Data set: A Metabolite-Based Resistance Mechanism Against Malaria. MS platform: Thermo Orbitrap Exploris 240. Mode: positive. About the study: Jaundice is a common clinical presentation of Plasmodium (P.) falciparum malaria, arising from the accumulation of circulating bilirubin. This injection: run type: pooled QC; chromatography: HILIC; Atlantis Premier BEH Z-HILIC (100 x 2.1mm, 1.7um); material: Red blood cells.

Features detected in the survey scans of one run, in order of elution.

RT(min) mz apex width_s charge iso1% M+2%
15.80 799.2644 1.5e5 15 - - -
15.80 890.9414 1.5e5 6 - - -
15.80 893.2347 1.4e5 13 1 42 -
15.80 857.9698 1.4e5 9 - - -
15.80 890.5281 1.4e5 9 - - -
15.80 893.2945 1.3e5 11 - - -
15.80 779.2440 1.2e5 11 - - -
15.80 308.0906 1.0e5 6 - - -
15.80 632.1315 1.0e5 8 - - -
15.80 651.1047 1.0e5 13 - - -
15.80 188.1278 1.0e5 12 - - -
15.80 843.3887 1.0e5 9 3 238 -
15.80 893.0001 9.6e4 10 - - -
15.80 714.4746 9.2e4 9 3 204 -
15.80 714.9750 9.2e4 11 - - -
15.80 477.2505 8.8e4 6 2 49 -
15.80 832.4152 7.8e4 9 - - -
15.80 799.6872 7.1e4 13 - - -
15.80 133.0969 6.9e4 6 - - -
15.80 800.1029 6.6e4 8 - - -
15.80 784.6002 6.4e4 8 - - -
15.80 784.6919 6.2e4 11 - - -
15.80 757.1003 5.3e4 7 - - -
15.80 846.1086 4.8e4 9 2 127 -
15.80 781.5158 4.1e4 7 - - -
15.82 779.7907 3.3e5 7 - - -
15.82 670.0759 3.1e5 12 1 46 14
15.82 857.1677 3.1e5 13 2 114 -
15.82 171.1489 2.7e5 491 - - -
15.82 797.0529 2.3e5 10 - - -
15.82 669.0779 2.2e5 13 - - -
15.82 890.8236 1.9e5 9 - - -
15.82 841.5556 1.8e5 13 1 31 87
15.82 797.0008 1.7e5 7 - - -
15.82 843.6113 1.6e5 12 - - -
15.82 714.5584 1.4e5 10 3 73 -
15.82 759.6022 1.3e5 10 - - -
15.82 613.1842 1.2e5 8 - - -
15.82 203.2227 1.2e5 11 - - -
15.82 832.2712 9.7e4 6 - - -
15.82 843.9991 9.4e4 11 - - -
15.82 210.1095 8.5e4 8 - - -
15.82 842.7189 8.3e4 8 - - -
15.82 845.8635 8.2e4 14 - - -
15.82 715.0593 8.1e4 6 - - -
15.82 759.7515 7.3e4 10 - - -
15.82 769.2414 6.7e4 8 - - -
15.82 848.8841 6.6e4 7 - - -
15.82 846.8855 6.4e4 18 - - -
15.82 891.4082 6.2e4 5 - - -
15.82 841.8343 6.0e4 6 - - -
15.82 762.1977 5.8e4 8 - - -
15.82 156.0765 5.4e4 6 - - -
15.82 799.8935 4.3e4 7 - - -
15.82 859.4663 4.2e4 7 - - -
15.82 384.2951 3.9e4 120 - - -
15.82 214.2526 3.7e4 48 - - -
15.83 340.0804 4.7e5 7 1 14 -
15.83 797.1060 2.1e5 14 - - -
15.83 841.5006 2.1e5 9 - - -
15.83 799.3171 2.0e5 17 - - -
15.83 843.8345 1.5e5 13 - - -
15.83 797.2116 1.4e5 37 - - -
15.83 843.4444 1.1e5 14 3 172 -
15.83 723.3350 9.6e4 20 - - -
15.83 797.4220 9.5e4 7 - - -
15.83 798.3691 8.3e4 6 - - -
15.83 759.1509 5.7e4 14 - - -
15.83 832.3424 5.6e4 6 - - -
15.85 759.2012 1.4e5 10 - - -
15.85 757.4012 1.1e5 6 - - -
15.86 796.9481 1.6e5 12 - - -
15.86 843.0544 8.8e4 5 - - -
15.86 723.1924 7.2e4 7 - - -
15.86 896.1382 7.1e4 7 - - -
15.86 845.9644 7.0e4 11 - - -
15.86 802.2609 6.9e4 16 - - -
15.86 891.4678 5.7e4 7 - - -
15.88 890.8820 1.5e5 12 - - -
15.88 850.2708 6.0e4 11 - - -
15.88 844.2205 6.0e4 17 - - -
15.89 194.1172 3.3e5 4 - - -
15.89 759.4521 2.0e5 6 - - -
15.89 896.7021 6.3e4 4 - - -
15.89 723.4305 6.3e4 9 - - -
15.89 842.6669 5.9e4 15 - - -
15.89 896.2125 4.2e4 5 - - -
15.89 895.2894 4.0e4 7 - - -
15.89 319.0719 3.8e4 19 - - -
15.91 846.2656 5.8e4 15 - - -
15.91 723.3830 5.6e4 24 - - -
15.91 802.4186 5.5e4 14 - - -
15.91 757.5017 5.3e4 7 - - -
15.91 842.9449 4.8e4 7 - - -
15.91 657.1226 4.6e4 13 - - -
15.91 844.3315 3.8e4 5 - - -
15.93 846.0639 9.8e4 13 - - -
15.93 799.9463 6.0e4 5 - - -
15.93 845.8342 4.9e4 14 - - -
15.93 796.7888 4.9e4 9 - - -
15.93 769.1509 4.4e4 6 - - -
15.96 134.1174 4.1e4 48 - - -
15.96 840.3878 3.9e4 7 - - -
15.97 799.4755 1.6e5 16 - - -
15.97 842.7790 7.2e4 23 - - -
15.97 862.9599 6.7e4 11 - - -
15.97 796.3159 5.0e4 8 - - -
15.97 796.3674 4.5e4 11 - - -
15.97 802.3659 4.3e4 16 - - -
15.97 141.9934 4.0e4 104 - - -
15.99 844.5536 8.3e4 7 - - -
15.99 842.2235 4.7e4 10 - - -
15.99 762.2477 4.6e4 6 - - -
15.99 129.1020 4.5e4 114 - - -
16.00 896.4438 3.8e4 7 - - -
16.02 759.2517 8.7e4 5 - - -
16.02 844.3324 7.2e4 5 - - -
16.02 844.1109 6.5e4 13 - - -
16.02 863.2610 5.4e4 11 - - -
16.02 850.4937 4.0e4 7 - - -
16.04 843.0005 5.7e4 9 - - -
16.05 846.2656 4.6e4 18 - - -
16.05 843.0554 4.0e4 13 - - -
16.05 800.6853 3.9e4 7 - - -
16.05 118.1224 3.9e4 49 - - -
16.05 800.4714 3.8e4 9 - - -
16.07 194.1173 3.2e5 7 - - -
16.08 378.0574 1.2e5 7 - - -
16.08 832.3423 4.9e4 25 - - -
16.08 721.4304 4.7e4 8 - - -
16.08 892.5856 3.7e4 12 - - -
16.10 843.5005 1.5e5 5 - - -
16.10 757.1001 8.6e4 7 - - -
16.10 841.7226 6.5e4 10 - - -
16.10 721.1913 5.1e4 9 - - -
16.10 798.3161 4.0e4 11 - - -
16.11 846.6633 7.3e4 5 - - -
16.11 217.1907 4.6e4 44 - - -
16.11 858.0700 4.6e4 16 - - -
16.11 842.4438 4.5e4 12 - - -
16.11 844.8316 4.1e4 8 - - -
16.13 841.1108 1.5e5 28 - - -
16.13 759.5020 1.3e5 13 - - -
16.13 802.1544 7.5e4 12 - - -
16.13 723.2397 6.3e4 14 - - -
16.13 279.0929 5.4e4 98 - - -
16.13 128.0704 5.1e4 453 - - -
16.13 800.3665 5.0e4 7 - - -
16.13 131.1622 3.8e4 49 - - -
16.14 841.1668 2.0e5 30 - - -
16.14 846.7752 7.6e4 21 - - -
16.14 140.9955 7.5e4 183 - - -
16.14 798.5787 6.0e4 13 - - -
16.14 840.4423 5.1e4 25 - - -
16.14 796.7883 3.9e4 6 - - -
16.16 843.7789 1.6e5 18 - - -
16.16 759.7513 7.7e4 6 - - -
16.16 758.6498 5.5e4 7 - - -
16.16 845.7675 4.1e4 8 - - -
16.16 840.4970 4.0e4 11 - - -
16.16 801.8934 3.9e4 7 - - -
16.18 840.9995 8.1e4 8 1 41 -
16.18 757.5012 7.7e4 15 - - -
16.18 759.7024 6.5e4 9 - - -
16.18 892.9387 6.0e4 5 1 81 -
16.18 842.5545 6.0e4 14 - - -
16.18 846.0643 5.9e4 19 - - -
16.18 799.0012 5.5e4 14 - - -
16.18 797.4743 4.7e4 14 - - -
16.18 891.5858 4.3e4 8 - - -
16.18 846.7191 4.0e4 4 - - -
16.18 182.9848 4.0e4 51 - - -
16.18 800.1039 3.7e4 6 - - -
16.19 759.3515 1.5e5 8 - - -
16.19 799.6342 7.2e4 11 - - -
16.19 757.0509 6.3e4 18 - - -
16.19 723.4779 5.1e4 6 - - -
16.19 802.2602 4.7e4 6 - - -
16.19 894.4074 4.1e4 10 - - -
16.21 832.2713 5.3e4 16 - - -
16.22 757.2510 1.1e5 5 - - -
16.22 759.5512 1.0e5 7 2 47 -
16.22 893.4697 8.0e4 4 - - -
16.22 428.0361 6.5e4 52 - - -
16.22 799.8403 4.4e4 12 - - -
16.24 798.5268 7.7e4 5 - - -
16.24 890.4102 6.9e4 9 - - -
16.24 844.9438 6.4e4 5 - - -
16.24 840.6110 4.1e4 8 - - -
16.24 844.1665 3.7e4 9 - - -
16.24 851.6632 3.7e4 8 - - -
16.25 841.0546 1.2e5 7 - - -
16.25 843.8896 1.0e5 22 - - -
16.25 843.2789 7.7e4 5 - - -
16.25 840.5541 5.8e4 11 - - -
16.25 845.1103 5.7e4 4 - - -
16.25 896.3691 5.3e4 23 - - -
16.25 832.5577 4.6e4 10 - - -
16.25 784.5093 4.2e4 7 - - -
16.27 843.8343 1.2e5 8 - - -
